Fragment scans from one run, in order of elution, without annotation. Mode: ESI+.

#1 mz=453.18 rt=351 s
227.1068 (10), 241.1243 (9), 255.1382 (9), 257.1193 (9), 269.1186 (12), 273.1141 (9), 283.1338 (12), 287.1294 (9), 297.1143 (13), 311.1293 (13), 315.1247 (12), 325.1082 (9), 329.1407 (14), 339.1258 (10), 343.1182 (11), 347.1518 (12), 357.1386 (20), 361.1285 (13), 371.1472 (10), 375.1448 (18), 389.1658 (18), 403.1388 (16), 417.2037 (9), 421.1525 (13), 421.1983 (9), 435.1657 (17), 447.3456 (12), 453.1765 (100)

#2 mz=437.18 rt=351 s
119.0859 (40), 173.0964 (49), 211.1127 (45), 227.1072 (43), 241.1227 (51), 253.1223 (47), 257.1172 (46), 267.1388 (47), 281.1172 (47), 285.1123 (46), 295.1320 (41), 299.1280 (61), 313.1069 (49), 313.1433 (64), 323.1278 (43), 327.1234 (44), 331.1548 (47), 341.1390 (84), 345.1354 (45), 359.1517 (79), 373.1687 (55), 377.1642 (39), 387.1477 (70), 391.1812 (45), 401.1615 (48), 401.2495 (49), 405.1634 (66), 419.1746 (100)

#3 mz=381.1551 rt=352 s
157.1014 (13), 171.1169 (15), 187.1119 (13), 201.0912 (17), 203.1070 (13), 215.1073 (24), 229.0859 (13), 229.1225 (21), 243.1020 (21), 243.1378 (14), 257.1179 (23), 261.1129 (14), 271.1329 (15), 275.1282 (19), 285.1119 (22), 289.1440 (16), 303.1228 (27), 317.1387 (26), 317.1750 (14), 321.1340 (18), 331.1183 (16), 335.1496 (18), 345.1334 (15), 345.1709 (16), 349.1273 (15), 363.1441 (29), 363.1829 (14), 381.1533 (100)

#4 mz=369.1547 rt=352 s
145.1012 (43), 157.1014 (42), 173.0964 (43), 175.0755 (45), 185.0962 (58), 187.1120 (46), 189.0910 (53), 203.1071 (75), 213.0917 (53), 217.0867 (55), 217.1225 (58), 227.1076 (57), 231.1021 (89), 231.1383 (43), 245.1171 (90), 259.0959 (55), 259.1328 (52), 273.1124 (80), 277.1037 (48), 287.1276 (55), 291.1229 (98), 305.1383 (75), 319.1184 (76), 323.1498 (46), 333.1327 (53), 337.1318 (62), 351.1452 (83), 369.1543 (100)

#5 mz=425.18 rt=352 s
201.0913 (54), 209.9742 (65), 213.0921 (52), 215.1071 (52), 227.1077 (63), 231.1020 (59), 241.1232 (74), 255.1013 (75), 255.1383 (59), 269.1171 (72), 273.1121 (60), 283.1330 (62), 287.1281 (79), 297.1115 (58), 301.1068 (67), 301.1432 (78), 311.1276 (57), 315.1224 (72), 329.1385 (100), 333.1344 (63), 347.1126 (61), 347.1504 (90), 357.1344 (62), 361.1676 (62), 375.1448 (87), 389.1601 (78), 393.1596 (79), 407.1781 (79)

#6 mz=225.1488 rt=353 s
81.0701 (4), 85.0286 (100), 95.0856 (3), 105.0700 (2), 107.0856 (8), 109.0648 (3), 109.1013 (3), 119.0857 (2), 121.1013 (7), 123.0807 (3), 123.1169 (61), 125.0962 (7), 137.0600 (2), 139.1119 (4), 141.0912 (4), 149.0963 (6), 151.0755 (12), 165.0911 (5), 167.1068 (7), 179.1069 (2), 193.0861 (2), 207.1383 (98), 225.1487 (27)

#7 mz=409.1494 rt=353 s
171.1169 (14), 215.1072 (18), 227.1069 (13), 229.1227 (18), 239.1074 (14), 243.1015 (17), 257.1166 (16), 271.0971 (15), 271.1334 (16), 285.1125 (16), 285.1487 (20), 299.1277 (13), 303.1227 (18), 313.1093 (19), 313.1440 (18), 327.1595 (17), 331.1181 (24), 331.1544 (18), 345.1404 (29), 349.1297 (14), 359.1103 (15), 363.1442 (16), 373.1676 (16), 377.1250 (23), 377.1695 (21), 391.1315 (22), 391.1842 (19), 409.1479 (100)

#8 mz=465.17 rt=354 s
95.0495 (48), 109.0648 (56), 147.0813 (48), 201.0920 (50), 225.0924 (44), 225.1290 (48), 237.1290 (44), 239.1073 (65), 253.1235 (45), 267.1404 (53), 281.1183 (66), 295.1344 (55), 309.1138 (67), 313.1450 (47), 323.1290 (53), 327.1259 (64), 341.1415 (77), 369.1310 (71), 373.1254 (51), 387.1436 (71), 401.1625 (62), 405.1533 (58), 415.1427 (50), 419.1732 (48), 429.1568 (56), 433.1497 (93), 447.1634 (100), 447.3463 (83)

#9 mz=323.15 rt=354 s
119.0856 (25), 145.1015 (31), 157.1012 (30), 159.1172 (25), 171.1172 (32), 173.0962 (26), 175.1119 (31), 185.0961 (27), 187.1120 (25), 189.0912 (30), 199.1121 (34), 203.1069 (45), 217.0860 (28), 217.1225 (52), 231.1012 (34), 231.1380 (40), 245.1172 (59), 249.1115 (26), 259.1330 (57), 259.1693 (25), 263.0913 (28), 263.1284 (32), 277.1439 (56), 287.1276 (27), 291.1257 (34), 305.1384 (64), 305.1750 (28), 323.1492 (100)

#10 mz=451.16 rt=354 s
119.0854 (9), 211.1118 (8), 227.1071 (9), 239.1068 (9), 241.1232 (8), 253.1231 (8), 267.1371 (8), 281.1149 (8), 285.1102 (8), 295.1301 (9), 313.1036 (9), 313.1414 (10), 327.1205 (14), 327.1573 (10), 337.1414 (9), 341.0993 (8), 341.1370 (9), 355.1165 (10), 355.1555 (11), 359.1536 (8), 373.1255 (11), 373.1671 (9), 405.1497 (8), 419.1283 (15), 433.1368 (12), 433.1985 (8), 447.3463 (10), 451.1537 (100)

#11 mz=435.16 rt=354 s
107.0858 (8), 159.0807 (8), 223.1132 (8), 227.1081 (9), 229.1212 (7), 251.1078 (9), 255.1384 (7), 265.1230 (11), 269.1171 (10), 283.1333 (11), 297.1130 (9), 297.1494 (9), 311.1279 (13), 311.1641 (9), 315.1230 (7), 329.1396 (11), 339.1261 (10), 339.1579 (9), 357.1324 (13), 357.1753 (10), 371.1491 (10), 375.1422 (9), 385.1246 (10), 389.1570 (10), 403.1410 (11), 417.1492 (15), 417.1971 (9), 435.1651 (100)

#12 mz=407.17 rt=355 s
185.0962 (12), 197.0965 (13), 201.0912 (12), 215.1068 (13), 225.1280 (12), 227.1067 (17), 241.1223 (16), 255.1023 (15), 255.1385 (16), 269.1179 (23), 269.1498 (12), 283.1331 (24), 287.1281 (17), 297.1121 (13), 301.1436 (23), 311.1279 (22), 315.1596 (20), 325.1436 (14), 329.1389 (28), 343.1554 (25), 347.1523 (17), 357.1355 (15), 361.1666 (20), 371.1458 (15), 371.1909 (13), 375.1491 (22), 389.1598 (41), 407.1709 (100)

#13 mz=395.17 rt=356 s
173.0965 (24), 201.0916 (23), 211.1122 (23), 215.1076 (30), 225.1283 (23), 229.1225 (35), 243.1016 (29), 243.1387 (27), 253.1225 (24), 257.1173 (41), 271.1332 (44), 275.1285 (25), 285.1122 (27), 285.1487 (23), 289.1438 (29), 299.1277 (45), 303.1234 (30), 303.1593 (24), 313.1433 (28), 317.1386 (52), 331.1543 (39), 335.1523 (28), 345.1346 (35), 349.1660 (26), 359.1494 (37), 363.1508 (45), 377.1608 (51), 395.1715 (100)

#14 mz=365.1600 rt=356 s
157.1014 (16), 171.1168 (23), 173.0964 (16), 185.0964 (19), 199.1118 (22), 201.0916 (15), 213.1282 (22), 217.1227 (20), 227.1067 (24), 231.1013 (17), 231.1376 (15), 241.1224 (32), 245.1166 (22), 255.1373 (16), 259.1328 (25), 269.1176 (20), 273.1134 (21), 273.1489 (20), 287.1282 (31), 301.1439 (29), 305.1395 (25), 315.1239 (17), 319.1547 (28), 329.1384 (22), 333.1396 (28), 347.1499 (42), 347.1880 (17), 365.1608 (100)

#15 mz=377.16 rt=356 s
157.1017 (16), 169.1013 (13), 183.1171 (15), 185.0964 (13), 197.0961 (14), 211.1122 (19), 215.1062 (13), 225.1283 (17), 229.1221 (13), 239.1077 (17), 243.1379 (16), 253.1221 (25), 257.1167 (15), 271.1330 (28), 281.1173 (15), 285.1133 (14), 285.1487 (22), 295.1331 (14), 299.1280 (22), 313.1435 (25), 317.1403 (24), 331.1542 (29), 341.1400 (19), 341.1739 (14), 345.1385 (18), 359.1501 (33), 359.1905 (14), 377.1603 (100)

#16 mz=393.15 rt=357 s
157.1014 (11), 171.1166 (12), 199.1121 (13), 225.1284 (12), 227.1071 (16), 241.1224 (13), 255.1024 (13), 269.1174 (20), 269.1520 (12), 273.1125 (12), 283.1330 (15), 287.1278 (18), 297.1118 (13), 301.1088 (11), 301.1438 (15), 315.1228 (25), 315.1591 (15), 329.1388 (19), 329.1753 (15), 333.1350 (13), 343.1201 (11), 347.1497 (19), 357.1333 (13), 357.1711 (14), 361.1327 (20), 375.1443 (25), 375.1825 (16), 393.1543 (100)

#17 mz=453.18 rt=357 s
135.0807 (16), 215.1074 (19), 227.1080 (17), 229.1225 (18), 241.1229 (18), 255.1023 (16), 257.1181 (17), 269.1173 (26), 273.1119 (17), 283.0974 (16), 283.1332 (19), 287.1280 (20), 297.1116 (25), 301.1436 (17), 311.1278 (27), 315.1229 (24), 329.1389 (26), 343.1194 (21), 357.1327 (26), 357.1726 (16), 375.1454 (29), 389.1622 (24), 403.1361 (25), 421.1536 (24), 421.3422 (16), 435.1619 (29), 447.3462 (17), 453.1798 (100)

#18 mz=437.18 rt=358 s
173.0962 (47), 197.1339 (56), 199.1118 (50), 211.1125 (49), 215.1072 (47), 239.1076 (53), 253.1233 (62), 257.1172 (65), 271.1317 (50), 281.1168 (54), 285.1119 (52), 295.1325 (56), 299.1276 (63), 309.1115 (49), 313.1433 (80), 327.1233 (48), 327.1603 (51), 331.1205 (50), 331.1535 (52), 341.1391 (100), 345.1350 (59), 355.1545 (66), 359.1503 (100), 373.1690 (75), 387.1469 (63), 401.1584 (66), 405.1637 (72), 419.1712 (100)

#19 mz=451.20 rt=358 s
227.1078 (64), 239.1073 (69), 241.1244 (64), 267.1016 (65), 267.1392 (75), 269.1183 (62), 281.1175 (68), 285.1122 (77), 299.1284 (64), 309.1482 (72), 313.1107 (77), 313.1434 (70), 327.1237 (87), 327.1601 (74), 345.1352 (69), 355.1180 (61), 355.1546 (100), 359.1507 (66), 373.1231 (75), 373.1703 (85), 387.1410 (74), 401.1693 (72), 415.1812 (62), 419.1350 (86), 419.1867 (69), 433.1463 (65), 433.1970 (76), 447.3460 (73)

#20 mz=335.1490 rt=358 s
119.0858 (16), 145.1015 (19), 157.1016 (19), 159.0807 (16), 159.1175 (18), 171.1170 (22), 173.0962 (26), 183.1176 (20), 187.1117 (22), 197.0963 (17), 201.0911 (18), 201.1279 (19), 211.1124 (21), 215.1066 (26), 229.1224 (37), 243.1003 (16), 243.1380 (32), 257.1173 (34), 271.1333 (33), 271.1695 (21), 275.1292 (27), 289.1436 (42), 299.1282 (19), 299.1642 (19), 303.1308 (31), 317.1394 (42), 317.1752 (29), 335.1501 (100)

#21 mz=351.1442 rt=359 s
145.1014 (19), 157.1016 (22), 159.1172 (19), 173.0963 (18), 185.0963 (23), 187.1122 (17), 199.1120 (21), 203.1066 (26), 213.0916 (21), 217.1225 (23), 227.1074 (27), 231.1022 (25), 245.1170 (30), 255.1015 (19), 255.1378 (19), 259.1325 (26), 273.1128 (37), 273.1483 (19), 287.1284 (30), 287.1644 (24), 291.1234 (25), 305.1385 (28), 305.1747 (17), 315.1588 (19), 319.1205 (23), 333.1337 (40), 333.1703 (33), 351.1440 (100)

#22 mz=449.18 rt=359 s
109.0651 (69), 123.0807 (50), 159.0808 (51), 173.0956 (54), 241.1227 (45), 253.1225 (46), 265.1225 (51), 269.1173 (49), 283.1324 (63), 293.1170 (59), 297.1479 (55), 307.1316 (54), 311.1281 (58), 311.1636 (50), 325.1436 (77), 339.1273 (53), 339.1601 (50), 343.1550 (57), 353.1382 (67), 357.1351 (46), 371.1516 (96), 385.1678 (59), 399.1484 (46), 403.1775 (61), 413.1538 (55), 417.1606 (100), 431.1746 (80), 447.3465 (72)

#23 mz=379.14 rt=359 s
171.1168 (14), 199.1118 (15), 213.0913 (16), 227.1073 (19), 241.1228 (17), 245.1145 (13), 255.1019 (13), 255.1383 (18), 259.1333 (14), 273.1126 (20), 273.1483 (17), 283.1324 (14), 287.1282 (17), 301.1072 (17), 301.1433 (26), 315.1229 (14), 315.1592 (24), 319.1185 (13), 319.1558 (14), 329.1393 (14), 333.1333 (13), 333.1705 (20), 343.1546 (20), 347.1140 (18), 347.1551 (13), 361.1281 (13), 361.1663 (33), 379.1375 (100)

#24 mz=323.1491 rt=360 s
119.0857 (24), 145.1015 (28), 157.1014 (33), 159.1174 (29), 161.0961 (27), 171.1170 (32), 173.0965 (26), 175.0756 (28), 175.1122 (29), 185.0963 (26), 189.0909 (26), 199.1119 (29), 203.1069 (43), 217.0867 (27), 217.1227 (50), 227.1073 (24), 231.1017 (31), 231.1381 (30), 245.1172 (55), 259.1326 (44), 263.1276 (34), 273.1126 (24), 277.1438 (36), 287.1279 (24), 291.1259 (27), 305.1391 (61), 305.1748 (24), 323.1503 (100)

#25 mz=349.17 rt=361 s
145.1016 (21), 157.1013 (26), 171.1168 (23), 173.0963 (20), 185.0964 (24), 197.0965 (19), 201.0912 (21), 215.1070 (35), 225.1281 (28), 229.0863 (19), 229.1220 (32), 243.1018 (32), 243.1383 (42), 253.1229 (19), 257.1169 (28), 257.1529 (29), 271.0971 (21), 271.1332 (37), 285.1486 (43), 289.1089 (25), 289.1446 (31), 303.1224 (21), 303.1591 (42), 313.1436 (26), 317.1461 (23), 331.1183 (20), 331.1546 (56), 349.1662 (100)

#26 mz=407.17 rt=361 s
199.1121 (14), 201.0904 (13), 213.0921 (12), 213.1270 (13), 215.1069 (12), 227.1074 (16), 241.1225 (20), 255.1016 (12), 255.1378 (18), 269.1175 (21), 283.1329 (23), 287.1281 (14), 297.1123 (13), 297.1483 (14), 301.1436 (21), 311.1278 (20), 315.1234 (13), 315.1592 (16), 325.1441 (17), 329.1391 (26), 343.1552 (25), 347.1512 (17), 357.1349 (19), 361.1659 (21), 371.1475 (18), 375.1472 (24), 389.1593 (35), 407.1705 (100)

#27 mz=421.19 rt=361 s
223.1138 (24), 227.1072 (25), 229.1218 (23), 237.1284 (22), 241.0859 (23), 241.1230 (27), 255.1379 (31), 269.1170 (27), 283.1335 (35), 287.1288 (24), 297.1128 (26), 297.1487 (35), 315.1234 (24), 315.1594 (28), 325.1439 (38), 329.1469 (25), 339.1599 (27), 343.1172 (26), 343.1562 (34), 357.1741 (28), 361.1264 (28), 375.1830 (26), 385.1666 (23), 389.1297 (39), 389.1757 (30), 403.1379 (29), 403.1840 (43), 421.1910 (100)

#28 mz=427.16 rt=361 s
173.0967 (67), 177.0910 (65), 187.1118 (66), 201.0913 (75), 215.1072 (76), 227.1075 (74), 229.0861 (79), 229.1225 (66), 231.1015 (68), 243.1022 (91), 261.1126 (64), 271.0970 (100), 271.1334 (67), 285.1123 (79), 289.1076 (89), 299.1274 (77), 303.1228 (95), 313.1434 (69), 317.1063 (78), 317.1326 (77), 331.1182 (100), 331.1548 (98), 349.1258 (90), 359.1148 (65), 363.1438 (65), 377.1184 (85), 395.1367 (68), 409.1436 (76)

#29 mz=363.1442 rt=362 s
169.1014 (12), 171.1167 (12), 173.0959 (12), 197.0963 (13), 197.1322 (13), 211.1123 (15), 213.1275 (13), 215.1075 (16), 229.1227 (19), 239.1074 (15), 239.1433 (14), 243.1019 (18), 243.1379 (13), 257.1177 (20), 257.1532 (15), 271.1333 (15), 285.1125 (19), 285.1486 (14), 299.1282 (14), 299.1642 (19), 303.1240 (21), 317.1391 (16), 317.1684 (14), 327.1593 (16), 331.1233 (16), 345.1343 (20), 345.1713 (29), 363.1429 (100)

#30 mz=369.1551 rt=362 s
157.1013 (34), 161.0967 (31), 173.0963 (33), 185.0965 (34), 187.1119 (36), 189.0915 (43), 191.1070 (31), 203.1071 (47), 213.0918 (43), 217.0870 (41), 217.1223 (52), 227.1078 (35), 231.1017 (54), 245.1175 (64), 249.1110 (33), 259.0965 (52), 259.1332 (39), 263.1253 (37), 273.1123 (69), 277.1077 (44), 291.1229 (82), 305.1381 (51), 309.1320 (32), 319.1182 (54), 323.1505 (31), 337.1295 (40), 351.1444 (43), 369.1500 (100)

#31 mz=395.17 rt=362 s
173.0963 (23), 201.0912 (23), 211.1125 (26), 215.1075 (34), 225.1281 (23), 229.0860 (24), 229.1222 (32), 239.1074 (27), 243.1008 (29), 243.1380 (28), 253.1233 (31), 257.1169 (40), 271.1332 (47), 285.1128 (31), 285.1489 (29), 289.1436 (34), 299.1279 (43), 303.1244 (28), 313.1435 (26), 317.1389 (57), 331.1576 (40), 335.1508 (30), 345.1353 (28), 349.1647 (24), 359.1496 (37), 363.1498 (47), 377.1599 (54), 395.1713 (100)

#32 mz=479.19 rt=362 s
95.0493 (15), 107.0858 (16), 109.0649 (14), 121.0651 (15), 123.0806 (16), 157.1018 (14), 239.1070 (15), 267.1389 (15), 277.1224 (16), 281.1176 (15), 295.1323 (21), 309.1119 (15), 309.1475 (15), 323.1280 (16), 323.1646 (17), 337.1448 (16), 355.1182 (14), 355.1556 (20), 383.1482 (19), 401.1638 (21), 411.1438 (16), 415.1771 (19), 429.1597 (16), 443.1713 (14), 447.1781 (26), 447.3484 (26), 461.1821 (38), 479.1961 (100)

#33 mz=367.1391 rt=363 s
157.1011 (26), 171.1171 (21), 173.0965 (25), 187.1120 (24), 201.0912 (28), 215.1070 (31), 229.0865 (25), 229.1222 (27), 243.1016 (28), 243.1384 (37), 247.0961 (23), 257.1177 (22), 261.1122 (25), 271.0963 (21), 271.1326 (37), 275.1280 (28), 289.1072 (31), 289.1431 (36), 303.1231 (23), 303.1588 (33), 307.1175 (21), 317.1388 (24), 321.1329 (22), 331.1541 (28), 335.1100 (21), 349.1278 (21), 349.1655 (36), 367.1370 (100)

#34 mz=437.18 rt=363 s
173.0963 (49), 211.1128 (54), 215.1068 (48), 239.1068 (66), 253.1230 (60), 257.1174 (46), 267.1045 (45), 267.1381 (55), 271.1329 (56), 281.1170 (55), 285.1122 (51), 285.1481 (45), 295.1329 (55), 299.1281 (67), 313.1435 (90), 317.1381 (47), 323.1281 (44), 327.1602 (44), 341.1393 (81), 345.1375 (58), 359.1503 (91), 373.1688 (70), 377.1623 (55), 387.1459 (76), 391.1793 (49), 401.1566 (54), 405.1659 (74), 419.1712 (100)

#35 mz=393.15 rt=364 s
157.1014 (10), 183.1169 (11), 199.1119 (10), 213.0920 (11), 227.1071 (16), 241.1221 (15), 245.1151 (11), 255.1007 (13), 255.1387 (11), 269.1177 (17), 273.1127 (12), 283.1328 (14), 287.1283 (16), 297.1123 (16), 297.1486 (12), 301.1452 (16), 315.1231 (20), 315.1596 (13), 329.1452 (24), 333.1341 (15), 343.1621 (21), 347.1497 (17), 357.1707 (12), 361.1331 (21), 361.1781 (12), 375.1443 (24), 375.1827 (17), 393.1539 (100)

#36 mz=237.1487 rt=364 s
83.0494 (2), 93.0700 (4), 99.0442 (4), 105.0700 (2), 107.0856 (3), 109.0650 (5), 117.0700 (3), 119.0857 (3), 121.0650 (6), 121.1013 (2), 131.0857 (5), 133.1013 (3), 135.0806 (6), 137.0599 (6), 139.0755 (4), 144.0937 (2), 149.0963 (2), 151.0756 (3), 159.0811 (3), 159.1171 (27), 161.0963 (3), 163.0756 (10), 173.1328 (3), 177.0914 (4), 177.1276 (8), 181.0861 (16), 219.1383 (10), 237.1488 (100)

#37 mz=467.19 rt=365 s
121.0649 (54), 159.0806 (51), 161.0961 (52), 163.0754 (54), 199.1111 (52), 211.1124 (54), 227.1077 (70), 255.1010 (62), 265.1247 (54), 269.1175 (56), 283.1332 (91), 297.1119 (55), 297.1480 (63), 301.1438 (55), 311.1269 (78), 315.1227 (58), 325.1437 (69), 329.1399 (57), 339.1229 (59), 343.1548 (90), 357.1340 (73), 371.1496 (100), 389.1645 (91), 417.1561 (54), 431.1655 (62), 435.1741 (96), 447.3502 (76), 449.1879 (88)

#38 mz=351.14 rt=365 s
145.1015 (36), 157.1013 (37), 159.1171 (36), 171.1167 (42), 185.0967 (42), 187.1122 (40), 189.0909 (39), 199.1119 (44), 203.1067 (40), 213.0919 (42), 217.1223 (37), 227.1070 (65), 229.1224 (37), 231.1014 (46), 241.1212 (37), 245.0916 (51), 245.1174 (59), 259.0947 (39), 259.1302 (38), 273.1149 (82), 287.1283 (50), 287.1642 (53), 291.1324 (100), 305.1387 (68), 315.1588 (43), 319.1243 (62), 333.1339 (72), 333.1703 (60)

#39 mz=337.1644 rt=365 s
145.1013 (38), 157.1013 (40), 161.0963 (30), 171.1169 (32), 173.0965 (31), 185.0965 (29), 187.1116 (35), 189.0906 (31), 199.1120 (37), 203.1065 (39), 213.1279 (34), 217.0858 (46), 217.1221 (47), 231.1019 (47), 231.1379 (47), 241.1225 (31), 245.1161 (38), 245.1538 (39), 259.0969 (46), 259.1330 (54), 273.1488 (59), 277.1158 (85), 291.1223 (41), 291.1590 (47), 301.1431 (41), 319.1185 (30), 319.1544 (76), 337.1652 (100)

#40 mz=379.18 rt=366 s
171.1169 (25), 185.0967 (26), 199.1123 (27), 213.0914 (27), 215.1070 (29), 227.1075 (35), 231.1020 (25), 241.1223 (40), 255.1385 (38), 259.0952 (25), 259.1333 (29), 269.1174 (27), 273.1126 (28), 273.1485 (30), 283.1332 (41), 287.1286 (30), 301.1072 (35), 301.1436 (49), 315.1588 (51), 329.1395 (29), 333.1338 (29), 333.1702 (35), 343.1549 (33), 347.1126 (30), 347.1526 (26), 361.1271 (31), 361.1667 (62), 379.1782 (100)

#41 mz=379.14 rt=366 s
171.1169 (14), 185.0964 (14), 199.1117 (16), 213.0916 (15), 213.1275 (16), 227.1077 (17), 227.1432 (14), 231.1016 (14), 241.1225 (21), 255.1016 (17), 255.1385 (23), 269.1533 (14), 273.1126 (21), 273.1487 (16), 283.1328 (19), 287.1279 (15), 301.1069 (17), 301.1431 (33), 315.1588 (26), 319.1184 (15), 319.1550 (16), 329.1392 (15), 333.1703 (17), 343.1543 (22), 347.1138 (14), 347.1527 (18), 361.1657 (37), 379.1371 (100)

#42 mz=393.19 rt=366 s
157.1015 (50), 183.1170 (54), 185.0966 (46), 213.0916 (60), 227.1073 (68), 241.1225 (70), 243.1383 (47), 255.1017 (64), 255.1378 (60), 269.1176 (70), 269.1533 (54), 273.1127 (60), 283.1334 (50), 287.1280 (92), 301.1093 (49), 301.1440 (57), 315.1225 (98), 315.1588 (64), 329.1388 (73), 329.1755 (46), 333.1341 (59), 343.1187 (54), 347.1496 (79), 357.1332 (45), 361.1310 (98), 375.1444 (89), 375.1829 (72), 393.1925 (100)

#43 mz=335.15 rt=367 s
143.0858 (16), 145.1014 (23), 157.1015 (22), 159.0807 (16), 159.1171 (19), 171.1168 (19), 173.0964 (21), 183.1169 (17), 185.1328 (18), 187.1120 (19), 201.0910 (26), 201.1277 (19), 211.1127 (17), 215.1064 (29), 229.1225 (37), 243.1372 (30), 257.1170 (32), 257.1543 (15), 271.1338 (31), 271.1691 (15), 275.1293 (28), 289.1437 (39), 299.1279 (15), 299.1644 (17), 303.1275 (21), 317.1388 (45), 317.1748 (29), 335.1492 (100)

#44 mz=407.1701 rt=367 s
157.1014 (16), 173.0965 (13), 199.1116 (16), 223.1130 (16), 227.1071 (14), 229.1227 (12), 241.1224 (20), 255.1022 (13), 255.1380 (16), 269.1176 (20), 269.1521 (13), 283.1331 (26), 287.1281 (17), 297.1121 (14), 297.1484 (17), 301.1439 (19), 311.1273 (21), 315.1228 (17), 315.1595 (15), 329.1391 (23), 343.1558 (18), 347.1509 (19), 357.1349 (14), 361.1659 (17), 371.1494 (18), 375.1473 (28), 389.1600 (35), 407.1703 (100)

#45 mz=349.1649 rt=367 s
138.0914 (18), 157.1013 (21), 159.0806 (17), 171.1168 (18), 173.0961 (18), 183.1167 (16), 187.1120 (17), 197.1325 (18), 199.1121 (16), 215.1074 (23), 225.1280 (16), 229.1219 (23), 243.1000 (20), 243.1369 (23), 253.1227 (16), 257.1171 (20), 257.1524 (22), 271.1334 (29), 275.1288 (20), 285.1487 (32), 289.1087 (18), 289.1445 (22), 303.1592 (37), 313.1429 (20), 317.1053 (18), 317.1443 (22), 331.1548 (43), 349.1659 (100)

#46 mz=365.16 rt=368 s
157.1014 (25), 159.0806 (18), 171.1170 (24), 173.0963 (18), 185.0967 (18), 185.1325 (17), 199.1121 (32), 203.1066 (20), 213.1278 (21), 217.1229 (20), 227.1073 (26), 231.1011 (18), 241.1225 (33), 245.1167 (23), 255.1388 (19), 259.1330 (34), 269.1175 (26), 273.1137 (20), 273.1491 (23), 287.1281 (38), 301.1433 (38), 305.1397 (31), 319.1543 (37), 329.1387 (22), 333.1368 (28), 347.1505 (44), 347.1875 (18), 365.1606 (100)

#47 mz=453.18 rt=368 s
173.0967 (11), 189.0910 (12), 225.1284 (11), 227.1071 (16), 231.1023 (14), 241.1224 (13), 255.1015 (12), 269.1188 (18), 283.1341 (14), 287.1292 (11), 297.1133 (13), 301.1450 (13), 311.1284 (12), 315.1248 (15), 325.1444 (12), 329.1407 (17), 343.1167 (15), 343.1534 (12), 357.1350 (16), 357.1731 (11), 361.1273 (11), 375.1422 (17), 389.1611 (14), 403.1371 (14), 421.1483 (18), 435.1608 (14), 447.3472 (13), 453.1774 (100)

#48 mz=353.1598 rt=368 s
145.1013 (35), 157.1013 (29), 159.0807 (28), 159.1168 (27), 173.0964 (42), 187.1122 (36), 189.0911 (31), 201.0912 (32), 203.1066 (25), 215.1071 (54), 219.1013 (32), 229.0862 (27), 229.1224 (52), 233.1178 (36), 243.1017 (33), 243.1382 (28), 247.1329 (37), 257.1176 (41), 261.1115 (37), 275.1281 (68), 289.1436 (60), 293.1385 (36), 303.1227 (40), 307.1538 (39), 317.1386 (40), 321.1359 (40), 335.1491 (57), 353.1595 (100)

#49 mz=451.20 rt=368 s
114.0919 (80), 145.1339 (100), 227.1083 (66), 239.1080 (66), 241.1230 (65), 267.1021 (63), 267.1385 (76), 281.1168 (64), 285.1123 (69), 295.1328 (70), 299.1278 (71), 309.1481 (76), 313.1428 (86), 327.1229 (82), 327.1604 (74), 337.1436 (61), 341.1393 (62), 345.1323 (62), 355.1217 (67), 355.1540 (90), 359.1505 (66), 373.1230 (75), 373.1699 (73), 387.1867 (68), 401.1671 (67), 419.1265 (89), 433.1951 (71), 447.3493 (75)

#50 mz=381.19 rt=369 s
171.1168 (45), 173.0964 (43), 199.1120 (44), 201.0912 (51), 203.1064 (44), 215.1069 (70), 229.1224 (78), 243.1015 (62), 243.1386 (48), 257.1173 (77), 261.1112 (43), 271.0965 (46), 275.1283 (67), 285.1121 (68), 285.1481 (51), 289.1078 (46), 289.1436 (49), 303.1226 (100), 303.1587 (49), 317.1388 (63), 321.1342 (64), 331.1179 (64), 335.1492 (61), 345.1705 (54), 349.1303 (79), 363.1443 (91), 363.1820 (50), 381.1913 (45)

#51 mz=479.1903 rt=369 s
83.0494 (13), 95.0493 (14), 107.0855 (15), 109.0650 (14), 157.1013 (13), 161.0964 (12), 173.0963 (13), 189.0909 (15), 213.0918 (15), 223.1120 (12), 229.1225 (11), 253.1227 (11), 267.1382 (14), 281.1171 (12), 295.1321 (11), 309.1486 (15), 323.1277 (14), 337.1435 (14), 355.1552 (17), 373.1658 (13), 383.1491 (23), 401.1609 (19), 415.1759 (14), 429.1569 (16), 447.1757 (18), 447.3448 (16), 461.1783 (16), 479.1941 (100)

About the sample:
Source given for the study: environmental samples
Acquired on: Q Exactive
Material: seawater dissolved organic matter
Method: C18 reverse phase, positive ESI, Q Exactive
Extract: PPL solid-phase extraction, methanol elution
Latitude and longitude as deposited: 34.85 N, 121.44 W
Title: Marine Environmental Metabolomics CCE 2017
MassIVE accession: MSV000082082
